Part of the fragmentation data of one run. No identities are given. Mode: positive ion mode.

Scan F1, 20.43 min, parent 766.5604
766.5554 [100], 627.5368 [60], 764.5592 [20], 387.2782 [9], 263.2325 [9], 285.2256 [9], 120.0842 [7], 763.5143 [7], 705.3618 [6], 427.2196 [6], 670.5807 [6], 707.4877 [6], 184.0844 [6], 415.2594 [6], 116.0721 [5], 403.1104 [5], 614.4390 [5], 283.2838 [5], 628.5753 [5], 561.4953 [5], 664.7505 [5], 740.4806 [5], 524.8049 [4], 482.3922 [4], 752.5070 [4], 625.8038 [4], 629.7407 [4], 125.0012 [4]

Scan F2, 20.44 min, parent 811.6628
811.6546 [100], 627.5279 [46], 184.0775 [45], 125.0002 [39], 628.5484 [16], 786.6047 [14], 627.7015 [13], 352.0324 [10], 104.1018 [9], 312.0081 [8], 341.3659 [8], 315.0314 [8], 808.2708 [8], 736.4418 [7], 86.0923 [7], 614.9730 [7], 264.2694 [7], 807.1371 [7], 502.5604 [7], 795.7064 [7], 98.9765 [7], 463.2230 [7], 684.3843 [7], 274.9925 [6], 133.0990 [6], 443.3379 [6], 419.2400 [6], 522.0805 [6]

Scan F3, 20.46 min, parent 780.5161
780.5168 [100], 420.3177 [9], 427.2942 [4], 361.2776 [4], 111.1153 [4], 602.2583 [4], 651.5019 [4], 124.9921 [4], 184.2383 [3], 521.5546 [3], 724.4179 [3], 506.3582 [3], 557.3027 [3], 98.9770 [3], 105.1044 [3], 419.9585 [3], 768.7953 [3], 519.1953 [3], 176.9451 [2], 480.5220 [2], 752.2736 [2], 756.4022 [2], 104.0987 [2], 184.1541 [2], 316.0871 [2], 541.3784 [2], 774.6099 [2], 444.1927 [2]

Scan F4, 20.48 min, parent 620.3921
620.3882 [100], 125.0000 [19], 618.3942 [5], 104.1045 [5], 98.9757 [5], 107.8436 [4], 496.3830 [4], 93.0603 [4], 579.4813 [4], 566.3903 [4], 430.2805 [3], 457.3447 [3], 316.9865 [3], 455.3110 [3], 556.2354 [3], 363.9483 [3], 438.3014 [3], 484.8644 [3], 600.5139 [3], 560.9890 [2], 618.6287 [2], 528.8220 [2], 377.9823 [2], 532.3420 [2], 585.4882 [2], 301.1603 [2], 566.6382 [2], 535.8916 [1]

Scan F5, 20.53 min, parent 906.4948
305.9775 [100], 104.1188 [35], 443.2420 [34], 285.9784 [31], 343.8557 [30], 327.9243 [27], 267.9853 [26], 866.4380 [23], 125.0000 [22], 857.5388 [22], 639.4743 [22], 310.9796 [21], 341.3252 [20], 551.3240 [20], 373.2202 [19], 624.2813 [19], 640.5203 [19], 306.9736 [19], 756.4146 [19], 156.9444 [18], 550.3405 [18], 486.9006 [17], 845.3607 [17], 283.1466 [17], 283.9926 [17], 564.2649 [17], 904.7518 [17], 502.3522 [16]

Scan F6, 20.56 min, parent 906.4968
305.9789 [100], 104.0987 [59], 466.2499 [33], 306.9846 [28], 323.1508 [22], 862.4839 [22], 711.4481 [18], 889.4861 [18], 318.1742 [16], 107.0892 [15], 697.3476 [15], 892.5062 [14], 477.4115 [13], 640.4741 [12], 579.2240 [11], 273.8570 [10], 308.0024 [10], 629.5256 [10], 305.2505 [9], 92.0293 [9], 478.3341 [9], 740.3170 [9], 611.6010 [8], 864.3426 [8], 273.9482 [7], 600.4049 [7], 639.5044 [6], 355.0563 [6]

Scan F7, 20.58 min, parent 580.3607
580.3572 [100], 318.0463 [9], 125.0359 [9], 578.4786 [9], 288.2270 [8], 506.3507 [7], 98.9837 [7], 325.0145 [6], 421.0946 [6], 104.0988 [6], 407.4098 [6], 185.0811 [6], 524.3463 [5], 353.3613 [5], 293.1148 [5], 512.8398 [5], 537.4503 [4], 578.6234 [4], 476.7529 [4], 112.9835 [4], 309.0457 [4], 521.5858 [3], 357.1785 [3], 311.2096 [3], 436.7864 [2], 521.1062 [2], 578.8055 [2], 105.0477 [1]

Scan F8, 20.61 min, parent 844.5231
787.5923 [100], 788.6021 [36], 786.5913 [28], 786.4486 [24], 789.5651 [13], 631.5411 [12], 125.0060 [11], 478.3424 [11], 788.4150 [11], 502.3392 [10], 806.6172 [10], 642.3419 [9], 785.4522 [9], 839.6760 [9], 430.1830 [9], 839.8430 [8], 441.2347 [8], 104.1037 [8], 615.1115 [7], 659.8254 [7], 760.5502 [7], 695.0518 [7], 563.5131 [7], 438.4654 [6], 496.1971 [6], 753.8829 [6], 184.0801 [6], 603.5366 [6]

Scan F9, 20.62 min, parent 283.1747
95.0791 [100], 118.0725 [94], 257.0897 [92], 139.1394 [79], 237.8639 [69], 114.0496 [62], 111.1121 [58], 127.0525 [56], 104.0450 [53], 149.1302 [48], 269.0511 [47], 117.0506 [44], 133.0829 [38], 98.9950 [35], 116.0527 [32], 111.0201 [13], 186.2033 [10]

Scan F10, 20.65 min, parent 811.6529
124.9971 [100], 184.0720 [64], 104.1013 [27], 628.5249 [26], 264.2609 [22], 627.5367 [21], 808.5692 [19], 629.5262 [18], 757.4769 [18], 795.6683 [16], 413.4155 [14], 506.3766 [13], 665.9593 [13], 443.2354 [12], 120.9725 [12], 504.3457 [12], 466.2507 [11], 341.3188 [10], 798.6595 [9], 627.9576 [9], 796.6445 [9], 107.0820 [9], 496.3286 [9], 726.3248 [9], 632.0803 [8], 538.7787 [8], 736.5704 [8], 787.6021 [8]

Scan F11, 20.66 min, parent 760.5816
760.5797 [100], 758.5558 [16], 757.5483 [13], 703.3923 [10], 757.7973 [4], 756.4151 [4], 699.4531 [4], 570.8876 [3], 421.2767 [3], 700.4890 [3], 425.4832 [3], 184.0811 [3], 724.4311 [3], 104.1016 [2], 378.2731 [2], 479.1888 [2], 603.5174 [2], 740.5208 [2], 323.1931 [2], 391.1161 [2], 438.3692 [2], 758.3687 [2], 437.3175 [2], 623.4777 [2], 693.3820 [2], 698.4583 [2], 532.8779 [2], 143.0033 [2]

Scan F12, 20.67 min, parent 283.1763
95.0843 [100], 117.0523 [96], 121.1024 [91], 111.1091 [89], 99.0742 [86], 97.1080 [45], 140.1362 [45], 278.9177 [44], 133.9842 [43], 203.8667 [42], 257.0587 [41], 125.0892 [36], 219.1934 [29], 123.1106 [28], 98.9894 [15]

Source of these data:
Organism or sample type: Homo sapiens
Acquired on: micrOTOF-Q II
Study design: Hospitalized patients with moderate or severe COVID-19 were enrolled in a randomized trial of chloroquine plus placebo versus chloroquine plus colchicine. Blood samples were profiled by LC-MS metabolomics to describe the clinical profile and systemic inflammation.
Preparation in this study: Venous blood extracted with acetonitrile-methanol (1:1); reverse phase C18 LC, electrospray positive mode on a micrOTOF-Q II.
Sample: clinical group: COVID-19 (SARS-CoV-2), hospitalized; method: reverse phase C18, ESI positive, micrOTOF-Q II; material: blood; extract: acetonitrile-methanol (1:1)
Dataset: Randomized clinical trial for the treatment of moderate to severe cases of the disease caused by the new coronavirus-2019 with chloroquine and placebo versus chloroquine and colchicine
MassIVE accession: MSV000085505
